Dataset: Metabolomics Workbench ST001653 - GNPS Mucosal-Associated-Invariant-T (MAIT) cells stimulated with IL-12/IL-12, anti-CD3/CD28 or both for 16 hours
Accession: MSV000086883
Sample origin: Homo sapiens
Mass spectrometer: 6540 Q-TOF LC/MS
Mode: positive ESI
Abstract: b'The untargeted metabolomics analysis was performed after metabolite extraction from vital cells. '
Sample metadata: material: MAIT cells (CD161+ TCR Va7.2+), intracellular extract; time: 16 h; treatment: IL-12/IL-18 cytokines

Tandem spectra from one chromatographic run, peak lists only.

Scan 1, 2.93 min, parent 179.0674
94.944 <38>
96.060 <12>
97.970 <82>
101.989 <4>
107.073 <19>
116.984 <38>
118.915 <100>
118.959 <6>
118.970 <5>
120.953 <22>
121.952 <3>
122.052 <3>
124.970 <64>
125.979 <82>
133.830 <8>
165.079 <27>

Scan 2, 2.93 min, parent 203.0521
80.947 <84>
84.958 <100>
84.999 <7>
85.026 <94>
85.084 <49>
85.114 <5>
85.909 <13>
92.965 <44>
123.874 <84>
130.122 <45>
131.028 <59>
142.120 <43>
193.985 <9>

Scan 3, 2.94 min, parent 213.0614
67.933 <89>
70.956 <49>
71.958 <100>
71.993 <4>
80.047 <64>
80.074 <4>
80.100 <3>
98.962 <25>
101.937 <7>
111.041 <33>
124.969 <22>
125.974 <45>
125.998 <4>
136.084 <64>
136.147 <4>

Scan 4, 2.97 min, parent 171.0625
60.987 <14>
68.046 <8>
74.059 <12>
80.964 <9>
84.959 <32>
85.944 <12>
86.951 <9>
88.074 <15>
89.905 <33>
89.940 <18>
90.902 <47>
96.959 <45>
97.962 <22>
98.059 <26>
100.933 <9>
101.059 <23>
101.937 <25>
108.995 <14>
114.022 <12>
131.928 <100>
152.984 <20>
155.059 <9>

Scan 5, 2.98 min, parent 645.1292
209.003 <35>
257.092 <49>
258.891 <13>
258.963 <7>
270.863 <14>
288.057 <15>
355.023 <29>
374.018 <20>
387.040 <30>
428.717 <32>
448.914 <16>
493.982 <7>
501.071 <26>
516.086 <100>
518.080 <22>
518.158 <13>
553.818 <9>
570.093 <32>
575.536 <6>
609.707 <25>
610.659 <13>
627.339 <8>

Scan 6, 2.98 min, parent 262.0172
84.959 <80>
84.983 <7>
84.999 <8>
104.019 <100>
104.063 <5>
116.850 <12>
136.060 <28>
146.077 <20>
146.157 <13>
157.003 <79>
157.052 <4>
164.972 <15>
176.005 <67>
185.845 <52>
200.104 <27>
206.188 <11>
247.275 <12>
247.855 <17>

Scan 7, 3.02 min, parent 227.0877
72.937 <100>
72.985 <3>
74.021 <4>
79.040 <31>
87.979 <2>
94.062 <5>
112.074 <7>
113.963 <24>
136.072 <25>
137.961 <19>
143.027 <20>
150.935 <14>
158.969 <9>
159.982 <2>
164.107 <48>
164.144 <5>
168.200 <3>
168.215 <4>
187.221 <4>
189.817 <3>
209.892 <8>
210.110 <16>

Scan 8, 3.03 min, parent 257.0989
81.038 <29>
84.082 <100>
131.931 <51>
146.022 <7>
148.904 <20>
149.154 <11>
155.000 <37>
155.016 <18>
155.054 <3>
157.106 <82>
173.867 <85>
173.910 <12>
199.071 <59>
199.138 <3>
215.115 <13>

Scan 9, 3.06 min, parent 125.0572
64.993 <4>
67.934 <24>
68.982 <13>
70.064 <18>
70.959 <22>
84.960 <100>
85.012 <2>
96.959 <11>
98.960 <10>
99.967 <8>
99.986 <2>

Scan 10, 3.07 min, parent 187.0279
70.956 <7>
82.980 <5>
84.960 <100>
84.999 <3>
86.059 <5>
96.995 <28>
97.996 <12>
114.966 <7>
128.107 <6>
132.910 <7>

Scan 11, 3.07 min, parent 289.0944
62.060 <5>
68.049 <3>
80.947 <4>
84.960 <100>
96.996 <5>
115.007 <8>
128.986 <16>
130.073 <2>
130.980 <5>
139.009 <5>
141.019 <8>
143.001 <31>
144.003 <4>
144.996 <5>
155.036 <4>
183.046 <4>
187.028 <25>
188.034 <4>
188.940 <5>
195.975 <3>

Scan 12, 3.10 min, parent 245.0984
80.947 <10>
80.983 <1>
83.964 <7>
84.958 <5>
84.974 <1>
88.967 <5>
89.997 <2>
98.096 <10>
112.966 <6>
132.026 <5>
142.029 <1>
159.183 <4>
159.968 <15>
160.005 <2>
168.977 <12>
169.012 <1>
169.031 <1>
202.076 <1>
202.979 <18>
203.043 <1>
245.100 <100>

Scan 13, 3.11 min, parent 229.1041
69.033 <2>
80.051 <3>
84.958 <4>
85.021 <6>
97.979 <2>
99.038 <7>
101.018 <5>
113.007 <3>
113.975 <5>
117.022 <4>
127.034 <21>
129.012 <5>
129.984 <3>
136.969 <3>
141.049 <100>
142.052 <9>
163.013 <2>
185.074 <34>
186.078 <10>
229.104 <4>

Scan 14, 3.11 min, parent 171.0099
62.010 <59>
64.008 <8>
67.053 <4>
70.958 <100>
71.015 <52>
76.013 <13>
77.015 <8>
81.019 <10>
82.020 <6>
84.023 <46>
90.904 <8>
91.028 <8>
96.996 <36>
97.999 <5>
109.063 <5>
112.968 <31>
113.008 <8>
123.011 <5>
129.014 <7>
141.023 <5>
155.035 <4>
156.042 <5>

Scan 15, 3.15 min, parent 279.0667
74.931 <7>
82.944 <5>
83.984 <4>
96.996 <100>
103.011 <3>
115.006 <26>
139.005 <3>
141.022 <39>
141.075 <2>
143.024 <3>
150.980 <7>
153.002 <2>
155.038 <20>
176.999 <7>
178.000 <6>
178.996 <10>
180.957 <4>
181.053 <2>
269.920 <4>

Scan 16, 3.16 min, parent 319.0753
118.963 <1>
128.999 <1>
136.058 <1>
168.994 <1>
186.016 <1>
214.051 <1>
301.064 <2>
317.377 <1>
319.075 <100>

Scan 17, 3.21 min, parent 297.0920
68.047 <18>
70.063 <14>
72.046 <27>
85.010 <43>
86.059 <16>
92.949 <10>
104.016 <59>
106.010 <13>
106.031 <20>
110.972 <9>
111.026 <100>
113.004 <20>
118.032 <9>
129.034 <14>
134.928 <17>
136.926 <25>
139.018 <12>
140.027 <7>
150.940 <12>
157.031 <21>
159.027 <17>
174.059 <42>

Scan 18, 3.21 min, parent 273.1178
80.946 <13>
81.019 <49>
81.057 <3>
90.974 <22>
103.037 <27>
103.067 <4>
113.007 <29>
119.029 <28>
124.982 <22>
127.024 <100>
127.070 <3>
128.963 <19>
129.019 <18>
139.992 <13>
152.983 <13>
171.050 <30>
172.049 <13>
172.986 <16>
187.890 <7>
200.028 <5>
200.060 <4>

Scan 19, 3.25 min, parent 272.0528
72.938 <38>
98.057 <25>
113.013 <4>
115.003 <14>
121.121 <7>
127.027 <20>
139.004 <32>
139.040 <4>
151.915 <6>
154.154 <5>
171.020 <40>
171.049 <100>
171.096 <4>
172.055 <24>
183.064 <24>

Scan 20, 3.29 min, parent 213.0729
84.079 <62>
85.942 <26>
96.959 <92>
97.010 <7>
98.976 <55>
99.017 <4>
103.911 <58>
103.952 <5>
120.951 <51>
120.982 <4>
127.023 <61>
127.056 <8>
127.954 <62>
129.010 <100>
129.061 <5>
141.934 <67>
141.955 <47>
150.063 <31>
171.132 <10>
196.076 <19>
196.978 <62>
197.055 <3>

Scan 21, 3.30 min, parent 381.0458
76.907 <17>
106.044 <61>
147.105 <49>
192.962 <98>
193.020 <6>
194.963 <88>
229.837 <11>
230.745 <20>
233.888 <35>
243.034 <17>
264.008 <73>
264.261 <12>
265.016 <48>
268.051 <53>
270.025 <10>
271.185 <12>
304.796 <100>
324.724 <16>
336.120 <56>
336.143 <20>
346.014 <85>

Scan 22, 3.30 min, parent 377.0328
80.947 <18>
156.008 <9>
192.790 <7>
201.022 <13>
207.901 <21>
248.036 <8>
275.773 <22>
278.689 <2>
319.072 <100>
319.164 <3>
320.077 <6>

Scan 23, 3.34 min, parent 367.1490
144.826 <4>
156.081 <26>
156.113 <2>
182.093 <17>
182.217 <5>
188.068 <100>
210.089 <19>
236.171 <16>
236.851 <10>
278.099 <15>
350.339 <23>
364.830 <5>

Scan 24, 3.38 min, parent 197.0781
100.935 <2>
102.946 <12>
108.988 <26>
114.970 <11>
114.983 <4>
120.953 <3>
125.070 <42>
125.097 <5>
128.902 <45>
128.931 <5>
134.918 <8>
138.964 <100>
139.031 <10>
139.176 <3>
140.961 <32>
163.902 <47>
163.941 <7>

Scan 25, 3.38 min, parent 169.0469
69.016 <45>
72.936 <36>
72.972 <2>
81.018 <11>
88.908 <28>
88.926 <5>
89.939 <94>
89.979 <3>
96.961 <46>
96.995 <3>
97.942 <51>
97.961 <13>
112.134 <16>
112.948 <48>
113.009 <2>
115.950 <8>
122.968 <100>
123.026 <2>
123.069 <6>
157.083 <10>

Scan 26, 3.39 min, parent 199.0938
69.065 <12>
69.079 <3>
81.072 <59>
81.109 <3>
85.061 <20>
102.091 <100>
102.134 <5>
113.985 <31>
116.921 <43>
116.951 <6>
154.869 <49>
158.082 <26>
158.847 <14>
158.866 <5>
162.897 <36>
166.957 <6>

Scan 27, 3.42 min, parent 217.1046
74.945 <88>
74.978 <5>
82.980 <100>
83.026 <5>
96.996 <78>
97.045 <2>
97.962 <36>
106.947 <95>
107.005 <3>
110.989 <81>
111.011 <12>
111.032 <5>
113.032 <4>
137.045 <9>
140.937 <69>
146.862 <38>
173.048 <5>
175.009 <10>
180.919 <9>
198.925 <25>
198.988 <3>
217.105 <70>

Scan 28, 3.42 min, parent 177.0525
65.039 <48>
65.081 <2>
69.069 <7>
70.931 <6>
73.107 <4>
98.962 <16>
120.954 <100>
121.004 <4>
123.061 <14>
136.928 <31>
138.962 <48>
138.992 <4>

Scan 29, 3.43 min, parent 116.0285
77.038 <38>
87.020 <86>
87.059 <5>
90.902 <100>

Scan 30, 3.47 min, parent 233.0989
74.059 <15>
78.999 <38>
79.019 <4>
80.948 <36>
88.074 <29>
88.093 <5>
98.060 <27>
110.143 <5>
132.902 <56>
139.008 <51>
139.056 <4>
145.015 <25>
152.878 <17>
161.116 <100>
161.169 <7>
162.027 <6>
162.919 <8>
173.925 <37>
209.858 <23>
215.086 <38>
215.124 <4>
216.158 <31>
